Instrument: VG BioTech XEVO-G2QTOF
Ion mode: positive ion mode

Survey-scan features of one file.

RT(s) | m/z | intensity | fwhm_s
122 | 353.093 | 3.1e2 | 7
122 | 605.226 | 3.1e2 | 5
122 | 467.060 | 2.0e2 | 4
122 | 164.090 | 1.5e2 | 4
123 | 153.041 | 2.7e2 | 3
123 | 353.140 | 1.6e2 | 5
123 | 335.129 | 1.3e2 | 2
124 | 320.018 | 2.9e2 | 2
124 | 157.046 | 1.6e2 | 7
124 | 147.063 | 1.5e2 | 2
124 | 184.988 | 1.4e2 | 5
124 | 181.051 | 1.3e2 | 4
124 | 98.987 | 1.4e2 | 3
124 | 186.955 | 3.6e2 | 2
124 | 182.985 | 3.1e2 | 2
124 | 253.128 | 2.7e2 | 2
124 | 209.093 | 2.2e2 | 6
124 | 120.079 | 1.9e2 | 1
124 | 355.077 | 1.3e2 | 2
124 | 166.087 | 2.9e2 | 3
124 | 453.137 | 2.6e2 | 2
124 | 116.070 | 2.4e2 | 2
124 | 85.030 | 1.8e2 | 2
124 | 113.964 | 1.7e2 | 1
124 | 415.177 | 1.6e2 | 2
124 | 129.019 | 1.4e2 | 4
124 | 371.142 | 2.2e2 | 2
124 | 157.051 | 2.0e2 | 2
124 | 130.051 | 1.7e2 | 1
124 | 163.058 | 1.5e2 | 2
125 | 169.977 | 3.5e2 | 2
125 | 145.050 | 2.6e2 | 2
125 | 127.038 | 2.5e2 | 1
125 | 153.135 | 1.8e2 | 3
125 | 180.082 | 1.2e2 | 2
125 | 156.968 | 1.6e2 | 5
125 | 229.110 | 1.5e2 | 1
125 | 111.984 | 1.4e2 | 3
126 | 163.041 | 4.0e2 | 2
126 | 130.006 | 1.3e2 | 3
126 | 130.012 | 2.1e2 | 1
126 | 182.983 | 2.6e2 | 4
126 | 180.087 | 2.3e2 | 3
126 | 540.109 | 1.4e2 | 3
127 | 111.020 | 2.8e2 | 5
127 | 130.049 | 2.2e2 | 2
127 | 539.123 | 3.9e2 | 3
127 | 251.137 | 1.9e2 | 4
127 | 343.144 | 1.6e2 | 2
127 | 171.991 | 2.0e2 | 4
128 | 113.963 | 2.4e2 | 3
128 | 286.137 | 2.3e2 | 1
128 | 180.092 | 2.2e2 | 3
128 | 342.136 | 3.8e2 | 2
128 | 154.990 | 2.2e2 | 8
128 | 259.125 | 1.6e2 | 3
128 | 128.952 | 3.8e2 | 5
128 | 127.068 | 3.4e2 | 3
128 | 130.008 | 2.1e2 | 4
129 | 300.147 | 1.6e2 | 3
129 | 102.011 | 1.8e2 | 1
129 | 190.104 | 1.4e2 | 2
129 | 150.072 | 2.3e2 | 5
129 | 166.084 | 2.0e2 | 6
129 | 345.142 | 1.4e2 | 5
130 | 127.076 | 2.3e2 | 3
130 | 112.017 | 1.7e2 | 4
130 | 156.965 | 1.6e2 | 3
130 | 139.038 | 3.7e2 | 3
130 | 143.038 | 1.4e2 | 5
132 | 110.017 | 3.1e2 | 4
132 | 147.067 | 2.7e2 | 2
132 | 371.097 | 2.6e2 | 3
132 | 467.053 | 2.1e2 | 4
132 | 129.053 | 1.9e2 | 3
132 | 426.033 | 1.4e2 | 3
132 | 106.065 | 2.8e2 | 1
132 | 171.993 | 2.3e2 | 3
132 | 111.042 | 1.9e2 | 2
132 | 327.109 | 1.8e2 | 3
132 | 411.066 | 3.5e2 | 1
132 | 182.988 | 2.8e2 | 5
132 | 308.082 | 2.4e2 | 3
132 | 356.113 | 1.3e2 | 1
132 | 89.508 | 1.3e2 | 1
133 | 368.101 | 3.5e2 | 4
133 | 130.006 | 3.2e2 | 3
133 | 252.145 | 2.2e2 | 3
133 | 148.059 | 1.8e2 | 2
133 | 153.140 | 1.3e2 | 5
133 | 157.048 | 2.0e2 | 2
133 | 98.985 | 1.4e2 | 2
133 | 184.986 | 1.3e2 | 4
133 | 113.060 | 1.6e2 | 2
133 | 179.038 | 2.0e2 | 1
134 | 147.064 | 1.6e2 | 2
134 | 127.050 | 1.6e2 | 1
134 | 138.057 | 1.9e2 | 1
134 | 171.991 | 1.7e2 | 1
134 | 139.004 | 1.6e2 | 2
